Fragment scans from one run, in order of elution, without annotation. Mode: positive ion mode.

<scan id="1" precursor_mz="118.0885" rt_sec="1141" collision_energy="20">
<moz>118.086</moz>
<i>10000</i>
</scan>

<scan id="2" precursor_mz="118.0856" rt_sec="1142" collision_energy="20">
<moz>118.087</moz>
<i>10000</i>
</scan>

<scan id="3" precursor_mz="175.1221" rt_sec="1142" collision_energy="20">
<moz>70.067</moz>
<i>10000</i>
</scan>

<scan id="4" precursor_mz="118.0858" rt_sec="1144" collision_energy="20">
<moz>118.087</moz>
<i>10000</i>
</scan>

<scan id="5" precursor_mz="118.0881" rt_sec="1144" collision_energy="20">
<moz>118.085</moz>
<i>10000</i>
</scan>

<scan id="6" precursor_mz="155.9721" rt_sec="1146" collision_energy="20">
<moz>98.975</moz>
<i>10000</i>
</scan>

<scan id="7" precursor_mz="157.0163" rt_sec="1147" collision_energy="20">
<moz>98.976</moz>
<i>10000</i>
</scan>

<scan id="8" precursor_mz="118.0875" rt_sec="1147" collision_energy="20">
<moz>118.087</moz>
<i>10000</i>
</scan>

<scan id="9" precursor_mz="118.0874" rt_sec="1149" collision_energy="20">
<moz>118.086</moz>
<i>10000</i>
</scan>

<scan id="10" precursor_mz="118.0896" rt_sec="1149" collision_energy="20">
<moz>118.086</moz>
<i>10000</i>
</scan>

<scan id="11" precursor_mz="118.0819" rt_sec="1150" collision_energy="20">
<moz>118.086</moz>
<i>10000</i>
</scan>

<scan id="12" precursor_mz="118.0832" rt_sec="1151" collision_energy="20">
<moz>118.086</moz>
<i>10000</i>
</scan>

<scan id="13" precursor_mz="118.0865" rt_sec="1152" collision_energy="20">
<moz>118.086</moz>
<i>10000</i>
</scan>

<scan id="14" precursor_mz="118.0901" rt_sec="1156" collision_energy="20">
<moz>118.085</moz>
<i>10000</i>
</scan>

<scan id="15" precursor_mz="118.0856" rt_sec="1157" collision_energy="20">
<moz>72.081 118.086</moz>
<i>4446 10000</i>
</scan>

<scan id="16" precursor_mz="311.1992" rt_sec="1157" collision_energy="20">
<moz>311.198</moz>
<i>10000</i>
</scan>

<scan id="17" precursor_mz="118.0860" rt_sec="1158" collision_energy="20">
<moz>118.086</moz>
<i>10000</i>
</scan>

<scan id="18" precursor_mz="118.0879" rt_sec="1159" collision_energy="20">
<moz>118.087</moz>
<i>10000</i>
</scan>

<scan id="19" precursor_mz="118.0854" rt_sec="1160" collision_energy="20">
<moz>118.086</moz>
<i>10000</i>
</scan>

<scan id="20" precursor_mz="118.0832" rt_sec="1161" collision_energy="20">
<moz>118.087</moz>
<i>10000</i>
</scan>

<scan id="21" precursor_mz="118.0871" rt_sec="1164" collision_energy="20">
<moz>118.087</moz>
<i>10000</i>
</scan>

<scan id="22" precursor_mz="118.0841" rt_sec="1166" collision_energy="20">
<moz>118.086</moz>
<i>10000</i>
</scan>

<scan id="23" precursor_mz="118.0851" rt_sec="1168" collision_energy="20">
<moz>118.086</moz>
<i>10000</i>
</scan>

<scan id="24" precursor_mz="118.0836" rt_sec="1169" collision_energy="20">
<moz>118.086</moz>
<i>10000</i>
</scan>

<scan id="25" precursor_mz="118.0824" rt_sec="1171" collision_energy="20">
<moz>118.085</moz>
<i>10000</i>
</scan>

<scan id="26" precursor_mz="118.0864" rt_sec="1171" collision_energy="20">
<moz>118.086</moz>
<i>10000</i>
</scan>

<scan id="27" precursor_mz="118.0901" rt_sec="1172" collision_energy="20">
<moz>118.087</moz>
<i>10000</i>
</scan>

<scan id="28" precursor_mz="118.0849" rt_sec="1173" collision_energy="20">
<moz>118.086</moz>
<i>10000</i>
</scan>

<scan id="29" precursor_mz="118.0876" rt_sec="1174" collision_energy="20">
<moz>118.086</moz>
<i>10000</i>
</scan>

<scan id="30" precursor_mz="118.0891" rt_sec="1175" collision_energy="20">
<moz>118.087</moz>
<i>10000</i>
</scan>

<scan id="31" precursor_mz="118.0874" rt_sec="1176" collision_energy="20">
<moz>118.087</moz>
<i>10000</i>
</scan>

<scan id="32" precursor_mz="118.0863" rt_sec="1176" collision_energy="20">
<moz>118.086</moz>
<i>10000</i>
</scan>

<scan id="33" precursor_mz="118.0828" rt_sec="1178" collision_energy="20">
<moz>118.086</moz>
<i>10000</i>
</scan>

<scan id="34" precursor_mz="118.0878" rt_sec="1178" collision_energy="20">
<moz>118.086</moz>
<i>10000</i>
</scan>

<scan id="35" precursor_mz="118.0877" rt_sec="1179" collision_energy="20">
<moz>118.086</moz>
<i>10000</i>
</scan>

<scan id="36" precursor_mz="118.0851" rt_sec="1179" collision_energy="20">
<moz>118.086</moz>
<i>10000</i>
</scan>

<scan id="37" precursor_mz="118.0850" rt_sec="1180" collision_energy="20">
<moz>118.086</moz>
<i>10000</i>
</scan>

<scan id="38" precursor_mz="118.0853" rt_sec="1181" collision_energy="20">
<moz>118.086</moz>
<i>10000</i>
</scan>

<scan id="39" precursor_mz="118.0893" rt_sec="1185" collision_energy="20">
<moz>118.086</moz>
<i>10000</i>
</scan>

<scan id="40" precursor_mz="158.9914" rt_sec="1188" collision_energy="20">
<moz>98.975</moz>
<i>10000</i>
</scan>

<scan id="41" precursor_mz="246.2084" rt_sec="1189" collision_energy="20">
<moz>246.207</moz>
<i>10000</i>
</scan>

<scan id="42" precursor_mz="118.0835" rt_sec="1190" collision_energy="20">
<moz>72.081 118.086</moz>
<i>3345 10000</i>
</scan>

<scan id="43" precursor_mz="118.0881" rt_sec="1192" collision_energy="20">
<moz>72.082 118.085</moz>
<i>3694 10000</i>
</scan>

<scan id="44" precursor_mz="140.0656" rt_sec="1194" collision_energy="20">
<moz>83.021</moz>
<i>10000</i>
</scan>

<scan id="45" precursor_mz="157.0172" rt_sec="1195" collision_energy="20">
<moz>98.976</moz>
<i>10000</i>
</scan>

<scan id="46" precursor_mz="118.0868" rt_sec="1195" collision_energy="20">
<moz>118.086</moz>
<i>10000</i>
</scan>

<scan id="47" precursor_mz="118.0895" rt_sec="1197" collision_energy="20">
<moz>118.086</moz>
<i>10000</i>
</scan>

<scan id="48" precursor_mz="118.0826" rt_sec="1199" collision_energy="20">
<moz>118.086</moz>
<i>10000</i>
</scan>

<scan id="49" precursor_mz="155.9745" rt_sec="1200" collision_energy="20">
<moz>98.975</moz>
<i>10000</i>
</scan>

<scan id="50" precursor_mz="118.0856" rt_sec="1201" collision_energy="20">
<moz>118.087</moz>
<i>10000</i>
</scan>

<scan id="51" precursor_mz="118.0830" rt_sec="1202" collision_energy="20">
<moz>118.086</moz>
<i>10000</i>
</scan>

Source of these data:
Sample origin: Homo sapiens
Mass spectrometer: Bruker Impact II QqTOF
Study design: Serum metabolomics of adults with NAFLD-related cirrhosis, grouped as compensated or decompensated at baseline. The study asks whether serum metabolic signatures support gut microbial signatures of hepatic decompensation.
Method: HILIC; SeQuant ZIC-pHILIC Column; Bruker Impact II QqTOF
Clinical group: compensated NAFLD-related cirrhosis
Material: serum
Run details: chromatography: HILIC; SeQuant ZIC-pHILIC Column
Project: Cirrhosis-related metabolomics study
